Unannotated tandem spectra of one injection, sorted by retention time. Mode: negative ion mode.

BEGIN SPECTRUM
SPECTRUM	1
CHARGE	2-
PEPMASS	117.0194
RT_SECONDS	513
Peak m/z	Rel. Int.
59.0133	100
73.0292	53
99.9259	71
117.0195	7
END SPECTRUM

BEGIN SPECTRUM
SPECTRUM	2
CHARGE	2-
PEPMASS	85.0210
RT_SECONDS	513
Peak m/z	Rel. Int.
85.0294	100
END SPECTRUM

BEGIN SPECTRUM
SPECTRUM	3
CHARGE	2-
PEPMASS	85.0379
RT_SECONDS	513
Peak m/z	Rel. Int.
76.1205	100
90.2471	92
101.1929	94
END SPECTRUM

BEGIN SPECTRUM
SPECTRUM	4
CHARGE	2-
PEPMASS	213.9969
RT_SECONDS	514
Peak m/z	Rel. Int.
61.9879	16
85.0294	85
129.0195	100
END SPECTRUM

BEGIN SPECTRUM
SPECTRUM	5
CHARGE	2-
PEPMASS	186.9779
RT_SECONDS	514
Peak m/z	Rel. Int.
85.0294	75
125.0973	2
129.0195	100
END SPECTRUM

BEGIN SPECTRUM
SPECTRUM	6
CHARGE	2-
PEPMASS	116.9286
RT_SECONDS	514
Peak m/z	Rel. Int.
59.0133	14
73.0292	9
99.9258	11
116.9287	100
END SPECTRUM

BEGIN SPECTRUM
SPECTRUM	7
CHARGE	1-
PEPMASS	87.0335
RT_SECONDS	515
Peak m/z	Rel. Int.
54.0355	1
58.9956	1
87.0337	100
87.0361	17
END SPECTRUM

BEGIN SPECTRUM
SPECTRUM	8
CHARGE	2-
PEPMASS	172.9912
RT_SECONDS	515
Peak m/z	Rel. Int.
59.0133	3
79.9570	4
93.0345	1
109.0295	2
111.0815	1
172.9916	100
END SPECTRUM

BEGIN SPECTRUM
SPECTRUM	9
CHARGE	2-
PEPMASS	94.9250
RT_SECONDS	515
Peak m/z	Rel. Int.
79.9571	71
94.9251	100
END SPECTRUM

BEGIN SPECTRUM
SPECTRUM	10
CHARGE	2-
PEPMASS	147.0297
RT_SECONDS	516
Peak m/z	Rel. Int.
57.0339	4
61.9878	8
73.0292	45
85.0293	100
91.6324	1
99.0088	12
103.0401	24
117.0195	40
129.0195	58
147.0301	80
END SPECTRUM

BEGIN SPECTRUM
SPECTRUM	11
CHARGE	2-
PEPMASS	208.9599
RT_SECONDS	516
Peak m/z	Rel. Int.
85.0294	8
92.9280	5
141.9804	17
142.9885	4
151.0014	100
182.9807	8
208.9602	4
END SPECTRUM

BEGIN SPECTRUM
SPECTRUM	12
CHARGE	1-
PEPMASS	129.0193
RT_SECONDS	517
Peak m/z	Rel. Int.
85.0293	100
129.0195	11
END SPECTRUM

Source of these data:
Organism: Mus musculus
MS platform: Thermo Exactive Plus Orbitrap
Genotype: wild type
Treatment: LPS
Time: 9 h
Material: bone marrow-derived macrophages
Method: HILIC, negative mode
Sample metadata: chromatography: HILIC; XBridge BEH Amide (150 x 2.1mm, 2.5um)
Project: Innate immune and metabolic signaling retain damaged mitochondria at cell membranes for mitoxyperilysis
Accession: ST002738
